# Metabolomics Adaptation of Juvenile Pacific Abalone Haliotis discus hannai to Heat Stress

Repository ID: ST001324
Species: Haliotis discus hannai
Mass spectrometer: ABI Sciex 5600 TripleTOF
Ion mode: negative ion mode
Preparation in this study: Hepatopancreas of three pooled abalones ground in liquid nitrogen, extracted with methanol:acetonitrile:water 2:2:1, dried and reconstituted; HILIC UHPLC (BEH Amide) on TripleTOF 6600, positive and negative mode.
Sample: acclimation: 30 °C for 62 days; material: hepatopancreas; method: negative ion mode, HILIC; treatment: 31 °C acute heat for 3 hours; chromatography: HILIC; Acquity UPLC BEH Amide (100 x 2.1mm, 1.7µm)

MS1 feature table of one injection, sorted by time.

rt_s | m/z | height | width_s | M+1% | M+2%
140 | 541.261 | 9.2e3 | 4 | 25 | -
140 | 507.294 | 6.1e3 | 6 | - | -
140 | 935.658 | 5.2e3 | 3 | - | -
140 | 523.295 | 4.8e3 | 3 | - | -
140 | 692.337 | 3.6e3 | 3 | - | -
140 | 516.356 | 3.6e3 | 12 | - | -
140 | 326.201 | 3.0e3 | 4 | - | -
140 | 1065.580 | 3.0e3 | 3 | - | -
140 | 804.439 | 2.6e3 | 5 | - | -
140 | 85.033 | 2.5e3 | 5 | - | -
140 | 672.331 | 2.0e3 | 4 | - | -
140 | 703.302 | 1.8e3 | 8 | - | -
140 | 303.900 | 1.6e3 | 13 | - | -
140 | 414.232 | 1.6e3 | 11 | - | -
141 | 591.353 | 3.1e3 | 13 | - | -
141 | 647.279 | 2.7e3 | 5 | - | -
141 | 675.334 | 2.5e3 | 3 | - | -
141 | 189.006 | 2.0e3 | 7 | - | -
141 | 203.023 | 2.0e3 | 6 | - | -
141 | 527.263 | 2.0e3 | 6 | - | -
141 | 213.025 | 1.7e3 | 15 | - | -
141 | 808.515 | 1.6e3 | 5 | - | -
141 | 382.064 | 1.6e3 | 8 | - | -
141 | 794.544 | 1.6e3 | 4 | - | -
142 | 209.057 | 6.0e3 | 4 | - | -
142 | 814.565 | 5.8e3 | 4 | 45 | -
142 | 181.008 | 5.5e3 | 19 | - | -
142 | 413.143 | 5.1e3 | 5 | - | -
142 | 780.519 | 4.4e3 | 5 | - | -
142 | 834.545 | 3.3e3 | 6 | - | -
142 | 493.064 | 3.2e3 | 12 | 37 | -
142 | 134.901 | 3.2e3 | 17 | - | -
142 | 313.217 | 3.1e3 | 10 | - | -
142 | 600.286 | 2.0e3 | 6 | - | -
142 | 286.200 | 2.0e3 | 9 | - | -
142 | 580.281 | 2.0e3 | 5 | - | -
142 | 513.356 | 2.0e3 | 4 | - | -
142 | 768.521 | 1.6e3 | 5 | - | -
142 | 304.130 | 1.6e3 | 3 | - | -
142 | 886.593 | 1.6e3 | 10 | - | -
142 | 578.338 | 1.6e3 | 5 | - | -
142 | 679.299 | 1.5e3 | 5 | - | -
142 | 481.281 | 1.2e4 | 4 | - | -
142 | 784.549 | 5.5e3 | 3 | 53 | -
142 | 349.890 | 3.4e3 | 23 | - | -
142 | 226.174 | 3.2e3 | 12 | - | -
142 | 263.000 | 2.7e3 | 18 | - | -
142 | 268.954 | 2.7e3 | 10 | - | -
142 | 144.964 | 2.4e3 | 11 | - | -
142 | 257.011 | 1.3e3 | 6 | - | -
143 | 228.171 | 1.2e4 | 4 | - | -
143 | 225.037 | 3.8e3 | 21 | - | -
143 | 452.351 | 3.5e3 | 4 | - | -
143 | 365.214 | 3.4e3 | 6 | 27 | -
143 | 229.167 | 2.8e3 | 12 | - | -
143 | 217.052 | 2.4e3 | 4 | - | -
143 | 503.267 | 2.1e3 | 4 | - | -
143 | 183.015 | 1.5e3 | 12 | - | -
143 | 244.034 | 1.5e3 | 9 | - | -
143 | 283.966 | 3.1e3 | 16 | - | -
143 | 168.041 | 2.5e3 | 4 | - | -
143 | 298.978 | 2.3e3 | 7 | - | -
143 | 781.523 | 1.7e3 | 4 | - | -
143 | 159.975 | 1.6e3 | 10 | - | -
143 | 182.057 | 1.3e3 | 4 | - | -
144 | 324.082 | 3.3e3 | 7 | - | -
144 | 254.996 | 1.8e3 | 15 | - | -
144 | 810.535 | 1.5e3 | 6 | - | -
144 | 226.031 | 1.4e3 | 11 | - | -
145 | 744.522 | 7.9e3 | 6 | 43 | -
145 | 788.550 | 7.9e3 | 4 | 48 | -
145 | 204.097 | 3.4e3 | 3 | - | -
145 | 240.075 | 2.8e3 | 9 | - | -
145 | 356.247 | 1.5e3 | 5 | - | -
146 | 730.503 | 1.4e4 | 4 | 40 | 20
146 | 617.305 | 1.3e4 | 19 | - | -
146 | 367.230 | 4.6e3 | 13 | 29 | -
146 | 369.267 | 4.5e3 | 12 | - | -
146 | 577.209 | 2.6e3 | 8 | - | -
146 | 247.015 | 2.0e3 | 18 | - | -
146 | 774.531 | 1.5e3 | 5 | 47 | -
146 | 77.973 | 1.5e3 | 10 | - | -
146 | 752.487 | 1.4e3 | 3 | - | -
147 | 760.518 | 5.7e3 | 3 | 50 | 15
147 | 529.282 | 5.3e3 | 3 | - | -
147 | 455.265 | 2.8e3 | 5 | - | -
147 | 202.129 | 2.6e3 | 4 | - | -
147 | 355.267 | 2.2e3 | 8 | - | -
147 | 172.117 | 1.8e3 | 5 | - | -
147 | 429.294 | 1.8e3 | 12 | - | -
148 | 403.061 | 1.2e4 | 4 | 19 | -
148 | 151.068 | 8.1e3 | 4 | - | -
148 | 136.946 | 8.0e3 | 4 | - | -
148 | 113.030 | 7.4e3 | 5 | - | -
148 | 607.291 | 5.5e3 | 4 | - | -
148 | 644.283 | 3.5e3 | 4 | - | -
148 | 629.274 | 2.7e3 | 4 | - | -
148 | 772.519 | 2.7e3 | 4 | 35 | -
148 | 541.259 | 2.3e3 | 4 | - | -
148 | 544.207 | 2.2e3 | 4 | - | -
148 | 106.916 | 1.8e3 | 4 | - | -
149 | 204.076 | 1.1e4 | 4 | - | -
149 | 250.984 | 7.6e3 | 4 | - | -
149 | 568.280 | 5.2e3 | 4 | - | -
149 | 567.294 | 4.9e3 | 5 | - | -
149 | 150.001 | 4.9e3 | 13 | - | -
149 | 432.267 | 4.7e3 | 12 | 25 | -
149 | 482.037 | 4.3e3 | 4 | - | -
149 | 335.312 | 3.4e3 | 4 | - | -
149 | 507.292 | 3.2e3 | 4 | - | -
149 | 365.020 | 3.1e3 | 4 | - | -
149 | 632.218 | 2.9e3 | 4 | - | -
149 | 265.160 | 2.9e3 | 10 | 19 | -
149 | 746.500 | 2.8e3 | 4 | 59 | -
149 | 674.513 | 2.6e3 | 4 | 59 | -
149 | 569.292 | 2.2e3 | 14 | - | -
149 | 784.518 | 2.1e3 | 4 | 46 | -
149 | 424.966 | 1.9e3 | 4 | - | -
149 | 283.098 | 1.8e3 | 4 | - | -
149 | 763.313 | 1.4e3 | 4 | - | -
149 | 165.049 | 1.4e3 | 10 | - | -
149 | 249.985 | 1.4e3 | 6 | - | -
149 | 257.008 | 1.3e3 | 8 | - | -
149 | 565.275 | 1.0e4 | 6 | 49 | -
149 | 648.494 | 9.7e3 | 4 | 40 | 11
149 | 560.363 | 8.4e3 | 3 | - | -
149 | 621.268 | 5.3e3 | 4 | - | -
149 | 567.288 | 4.4e3 | 7 | - | -
149 | 131.041 | 2.5e3 | 10 | - | -
149 | 689.266 | 2.5e3 | 6 | 38 | -
149 | 531.281 | 2.5e3 | 7 | - | -
149 | 579.271 | 2.4e3 | 14 | - | -
149 | 703.310 | 2.0e3 | 9 | - | -
149 | 338.886 | 1.8e3 | 4 | - | -
149 | 60.019 | 1.8e3 | 25 | - | -
149 | 764.551 | 1.3e3 | 6 | - | -
150 | 288.068 | 3.8e3 | 7 | - | -
150 | 352.155 | 3.0e3 | 5 | - | -
150 | 331.279 | 2.8e3 | 4 | - | -
150 | 190.026 | 1.8e3 | 10 | - | -
150 | 198.098 | 1.6e3 | 4 | - | -
150 | 628.278 | 1.5e3 | 7 | - | -
150 | 762.312 | 1.3e3 | 9 | - | -
151 | 634.477 | 2.8e3 | 4 | 31 | -
151 | 171.147 | 2.6e3 | 19 | - | -
151 | 443.309 | 2.4e3 | 4 | - | -
151 | 311.309 | 1.5e3 | 8 | - | -
151 | 408.404 | 1.3e3 | 3 | - | -
152 | 337.138 | 5.1e3 | 3 | 20 | -
152 | 620.460 | 4.7e3 | 4 | 33 | -
152 | 556.333 | 4.5e3 | 3 | 26 | 30
152 | 738.531 | 3.1e3 | 3 | - | -
152 | 303.247 | 1.4e4 | 5 | 23 | -
152 | 336.120 | 7.7e3 | 4 | - | -
152 | 397.112 | 6.9e3 | 4 | 16 | -
152 | 295.279 | 4.7e3 | 3 | - | -
152 | 305.262 | 2.9e3 | 5 | - | -
153 | 301.231 | 1.4e4 | 4 | - | -
153 | 229.094 | 1.2e4 | 4 | 13 | -
153 | 554.317 | 9.6e3 | 4 | - | -
153 | 535.284 | 1.8e3 | 4 | - | -
153 | 460.260 | 1.8e3 | 5 | - | -
153 | 389.045 | 1.5e3 | 3 | - | -
153 | 305.051 | 1.3e3 | 4 | - | -
154 | 265.057 | 1.2e4 | 4 | - | -
154 | 382.073 | 1.2e4 | 4 | 21 | -
154 | 772.378 | 7.7e3 | 3 | 45 | -
154 | 273.122 | 7.1e3 | 4 | - | -
154 | 329.248 | 6.5e3 | 6 | 26 | -
154 | 309.100 | 6.1e3 | 6 | 17 | -
154 | 484.390 | 5.6e3 | 3 | - | -
154 | 668.447 | 4.1e3 | 3 | - | -
154 | 455.262 | 3.6e3 | 3 | - | -
154 | 163.069 | 3.5e3 | 6 | - | -
154 | 934.516 | 2.7e3 | 3 | - | -
154 | 512.377 | 2.5e3 | 7 | - | -
154 | 616.292 | 2.1e3 | 11 | - | -
154 | 393.115 | 2.0e3 | 4 | - | -
154 | 652.414 | 1.6e3 | 5 | - | -
155 | 196.038 | 1.4e4 | 3 | - | -
155 | 140.042 | 1.2e4 | 4 | - | -
155 | 331.094 | 1.2e4 | 3 | 12 | -
155 | 619.252 | 1.1e4 | 6 | 39 | -
155 | 525.113 | 1.0e4 | 3 | - | -
155 | 770.368 | 9.1e3 | 3 | 58 | -
155 | 271.089 | 8.4e3 | 3 | - | -
155 | 411.126 | 8.3e3 | 3 | - | -
155 | 323.003 | 8.0e3 | 5 | - | -
155 | 495.141 | 7.9e3 | 4 | 23 | -
155 | 167.043 | 6.4e3 | 5 | - | -
155 | 269.262 | 5.7e3 | 3 | - | -
155 | 471.306 | 5.7e3 | 3 | - | -
155 | 182.054 | 5.3e3 | 5 | - | -
155 | 440.121 | 4.8e3 | 3 | - | -
155 | 404.058 | 4.6e3 | 4 | - | -
155 | 149.052 | 4.5e3 | 11 | - | -
155 | 222.018 | 3.8e3 | 13 | - | -
155 | 618.311 | 3.7e3 | 8 | - | -
155 | 132.036 | 3.6e3 | 5 | - | -
155 | 236.035 | 3.5e3 | 7 | - | -
155 | 591.147 | 2.9e3 | 3 | - | -
155 | 710.498 | 2.8e3 | 3 | - | -
155 | 602.304 | 2.7e3 | 17 | - | -
155 | 80.920 | 2.0e3 | 5 | - | -
155 | 571.315 | 2.0e3 | 3 | - | -
155 | 450.099 | 1.8e3 | 6 | - | -
155 | 759.298 | 1.8e3 | 18 | - | -
155 | 555.264 | 1.6e3 | 4 | - | -
155 | 695.437 | 1.6e3 | 3 | - | -
155 | 207.024 | 1.5e3 | 11 | - | -
155 | 347.063 | 1.4e3 | 4 | - | -
155 | 301.035 | 1.5e4 | 3 | - | -
155 | 369.077 | 1.0e4 | 4 | 19 | -
155 | 642.429 | 5.3e3 | 3 | 32 | -
155 | 191.028 | 3.3e3 | 6 | - | -
155 | 385.072 | 2.4e3 | 4 | - | -
155 | 401.072 | 2.4e3 | 3 | - | -
155 | 587.233 | 2.3e3 | 3 | - | -
155 | 591.360 | 2.2e3 | 4 | - | -
155 | 499.269 | 1.7e3 | 5 | - | -
155 | 258.083 | 1.5e3 | 3 | - | -
155 | 345.095 | 1.4e3 | 10 | - | -
155 | 84.013 | 1.4e3 | 3 | - | -
155 | 664.418 | 1.4e3 | 3 | - | -
156 | 283.054 | 1.1e4 | 3 | - | -
156 | 123.985 | 1.0e4 | 5 | - | -
156 | 565.275 | 7.6e3 | 4 | 43 | -
156 | 277.230 | 6.4e3 | 4 | - | -
156 | 458.368 | 5.0e3 | 4 | 49 | -
156 | 259.948 | 4.7e3 | 17 | - | -
156 | 129.061 | 2.9e3 | 8 | - | -
156 | 589.241 | 2.7e3 | 3 | - | -
156 | 168.987 | 2.2e3 | 3 | - | -
156 | 431.153 | 2.2e3 | 5 | - | -
156 | 395.080 | 1.5e3 | 15 | - | -
156 | 484.138 | 1.4e3 | 3 | - | -
156 | 595.319 | 1.4e3 | 6 | - | -
157 | 343.096 | 4.9e3 | 4 | - | -
157 | 278.191 | 2.7e3 | 4 | - | -
157 | 253.228 | 7.9e3 | 4 | - | -
157 | 434.325 | 3.2e3 | 3 | - | -
157 | 249.988 | 1.3e3 | 11 | - | -
158 | 241.231 | 4.1e3 | 4 | - | -
158 | 135.900 | 3.2e3 | 5 | - | -
158 | 233.163 | 3.1e3 | 6 | - | -
158 | 655.230 | 1.9e3 | 3 | - | -
158 | 263.000 | 1.7e3 | 13 | - | -
159 | 257.951 | 1.2e4 | 17 | - | -
159 | 234.109 | 1.1e4 | 3 | - | -
159 | 136.897 | 8.5e3 | 7 | - | -
159 | 270.088 | 1.0e4 | 6 | - | -
159 | 493.257 | 4.0e3 | 7 | - | -
159 | 467.363 | 3.0e3 | 2 | - | -
159 | 326.219 | 2.5e3 | 7 | - | -
159 | 161.016 | 2.4e3 | 4 | - | -
159 | 675.299 | 1.9e3 | 5 | - | -
159 | 128.897 | 1.8e3 | 5 | - | -
159 | 633.299 | 1.4e3 | 16 | - | -
160 | 327.234 | 1.5e4 | 5 | 20 | -
160 | 150.893 | 7.1e3 | 3 | - | -
160 | 152.891 | 5.0e3 | 5 | - | -
160 | 250.960 | 4.4e3 | 4 | - | -
160 | 92.931 | 4.3e3 | 5 | - | -
160 | 693.312 | 3.9e3 | 5 | 29 | 35
160 | 679.287 | 3.9e3 | 3 | 37 | 46
160 | 272.086 | 3.3e3 | 9 | - | -
160 | 230.035 | 2.9e3 | 12 | - | -
160 | 379.015 | 2.6e3 | 7 | - | -
160 | 438.200 | 2.5e3 | 5 | - | -
160 | 286.939 | 2.5e3 | 3 | - | -
160 | 288.935 | 2.4e3 | 3 | - | -
160 | 300.101 | 2.3e3 | 3 | - | -
160 | 168.865 | 1.5e3 | 3 | - | -
160 | 257.010 | 1.4e3 | 4 | - | -
160 | 129.025 | 1.4e3 | 13 | - | -
160 | 171.016 | 1.1e4 | 4 | - | -
160 | 252.956 | 3.6e3 | 3 | - | -
160 | 173.013 | 3.5e3 | 5 | - | -
160 | 65.017 | 3.5e3 | 4 | - | -
160 | 133.021 | 2.2e3 | 4 | - | -
160 | 230.038 | 2.1e3 | 6 | - | -
160 | 154.887 | 1.6e3 | 4 | - | -
160 | 134.626 | 1.6e3 | 3 | - | -
160 | 444.268 | 1.4e3 | 3 | - | -
160 | 81.956 | 1.4e3 | 12 | - | -
160 | 192.998 | 1.3e3 | 3 | - | -
161 | 471.336 | 1.3e4 | 3 | 35 | -
161 | 275.139 | 1.2e4 | 4 | - | -
161 | 311.117 | 1.2e4 | 4 | 16 | 31
161 | 228.039 | 6.5e3 | 14 | - | -
161 | 412.130 | 5.8e3 | 3 | - | -
161 | 183.015 | 4.1e3 | 8 | - | -
161 | 363.209 | 3.3e3 | 3 | - | -
161 | 414.128 | 2.2e3 | 3 | - | -
161 | 146.873 | 2.1e3 | 7 | - | -
161 | 358.105 | 1.9e3 | 13 | - | -
161 | 166.035 | 1.7e3 | 8 | - | -
161 | 130.894 | 1.6e3 | 5 | - | -
161 | 147.036 | 1.6e3 | 8 | - | -
161 | 452.146 | 1.5e3 | 4 | - | -
161 | 139.988 | 1.4e3 | 4 | - | -
162 | 286.121 | 1.0e4 | 4 | - | -
162 | 134.053 | 9.8e3 | 4 | - | -
162 | 266.102 | 9.4e3 | 4 | - | -
162 | 668.356 | 4.6e3 | 6 | - | -
162 | 598.394 | 2.1e3 | 4 | - | -
162 | 95.956 | 1.7e3 | 16 | - | -
162 | 567.251 | 1.5e3 | 6 | - | -
162 | 161.996 | 1.4e3 | 3 | - | -
163 | 342.256 | 1.1e4 | 3 | - | -
163 | 632.382 | 9.3e3 | 4 | - | -
163 | 649.342 | 8.8e3 | 4 | 28 | 32
163 | 159.999 | 5.8e3 | 3 | - | -
163 | 378.234 | 4.8e3 | 4 | - | -
163 | 642.338 | 3.9e3 | 4 | - | -
163 | 198.964 | 3.8e3 | 4 | - | -
163 | 620.315 | 3.3e3 | 3 | - | -
163 | 258.933 | 3.0e3 | 3 | - | -
163 | 373.072 | 2.9e3 | 6 | - | -
163 | 406.059 | 2.2e3 | 3 | - | -
163 | 408.247 | 2.1e3 | 6 | - | -
163 | 887.570 | 1.9e3 | 3 | - | -
163 | 383.032 | 1.9e3 | 4 | - | -
163 | 549.274 | 1.7e3 | 8 | - | -
163 | 370.252 | 1.7e3 | 4 | - | -
163 | 700.304 | 1.4e3 | 6 | - | -
163 | 534.385 | 1.4e4 | 4 | 23 | -
163 | 288.068 | 9.3e3 | 3 | 20 | -
163 | 267.087 | 8.8e3 | 5 | - | -
163 | 455.203 | 7.1e3 | 4 | 21 | 36
163 | 361.196 | 5.6e3 | 5 | 33 | -
163 | 666.327 | 4.2e3 | 3 | - | -
163 | 457.319 | 3.6e3 | 3 | - | -
163 | 390.257 | 3.0e3 | 3 | - | -
163 | 297.061 | 2.0e3 | 11 | - | -
163 | 417.099 | 1.4e3 | 3 | - | -
164 | 592.346 | 2.4e3 | 2 | - | -
165 | 329.130 | 1.1e4 | 3 | 17 | -
165 | 662.312 | 8.7e3 | 3 | - | -
165 | 621.232 | 5.2e3 | 6 | - | -
165 | 229.060 | 2.9e3 | 4 | - | -
165 | 657.211 | 2.5e3 | 5 | - | -
165 | 401.103 | 2.2e3 | 5 | - | -
165 | 253.107 | 1.4e3 | 3 | - | -
165 | 122.043 | 1.3e4 | 10 | - | -
165 | 292.158 | 7.2e3 | 17 | - | -
165 | 410.227 | 6.1e3 | 3 | 25 | -
165 | 220.095 | 5.8e3 | 3 | - | -
165 | 499.293 | 5.7e3 | 5 | - | -
165 | 293.190 | 4.9e3 | 23 | - | -
165 | 615.289 | 4.4e3 | 10 | - | -
165 | 381.174 | 3.3e3 | 3 | - | -
165 | 681.354 | 2.9e3 | 3 | - | -
165 | 1127.740 | 2.8e3 | 3 | - | -
165 | 572.361 | 2.4e3 | 3 | - | -
165 | 515.265 | 2.3e3 | 10 | - | -
165 | 460.181 | 2.1e3 | 11 | - | -
165 | 569.267 | 1.9e3 | 7 | - | -
165 | 563.257 | 1.8e3 | 20 | - | -
165 | 707.369 | 1.7e3 | 4 | - | -
165 | 376.215 | 1.6e3 | 6 | - | -
165 | 154.033 | 1.6e3 | 3 | - | -
165 | 297.165 | 1.5e3 | 13 | - | -
166 | 495.081 | 1.2e4 | 4 | - | -
166 | 638.292 | 7.9e3 | 4 | - | -
166 | 570.362 | 7.5e3 | 3 | - | -
166 | 475.329 | 6.2e3 | 8 | 21 | 33
166 | 735.291 | 6.0e3 | 3 | - | -
166 | 306.174 | 5.4e3 | 12 | - | -
166 | 359.128 | 5.3e3 | 5 | - | -
166 | 444.157 | 4.9e3 | 2 | - | -
166 | 741.296 | 4.6e3 | 3 | 68 | 40
166 | 214.155 | 4.0e3 | 5 | - | -
166 | 328.052 | 3.8e3 | 5 | - | -
166 | 502.197 | 3.4e3 | 4 | - | -
166 | 365.215 | 3.2e3 | 11 | - | -
166 | 703.310 | 2.6e3 | 8 | - | -
166 | 124.013 | 2.6e3 | 6 | - | -
166 | 760.297 | 2.5e3 | 8 | - | -
166 | 565.271 | 2.4e3 | 3 | - | -
166 | 497.255 | 2.3e3 | 8 | - | -
166 | 137.029 | 2.2e3 | 3 | - | -
166 | 398.124 | 2.0e3 | 12 | - | -
166 | 536.310 | 1.9e3 | 5 | - | -
166 | 348.222 | 1.8e3 | 10 | - | -
166 | 794.526 | 1.7e3 | 3 | - | -
166 | 308.170 | 1.7e3 | 6 | - | -
166 | 813.283 | 1.6e3 | 13 | - | -
166 | 395.082 | 1.5e3 | 10 | - | -
166 | 640.323 | 1.5e3 | 4 | - | -
166 | 625.311 | 1.4e3 | 3 | - | -
166 | 1133.679 | 1.4e3 | 4 | - | -
167 | 216.044 | 7.0e3 | 3 | - | -
167 | 299.052 | 6.1e3 | 10 | - | -
167 | 320.126 | 2.7e3 | 6 | - | -
167 | 272.105 | 2.6e3 | 3 | - | -
167 | 370.109 | 1.8e3 | 5 | - | -
167 | 737.276 | 1.7e3 | 6 | - | -
167 | 793.266 | 1.7e3 | 5 | - | -
167 | 353.251 | 1.3e4 | 4 | 15 | -
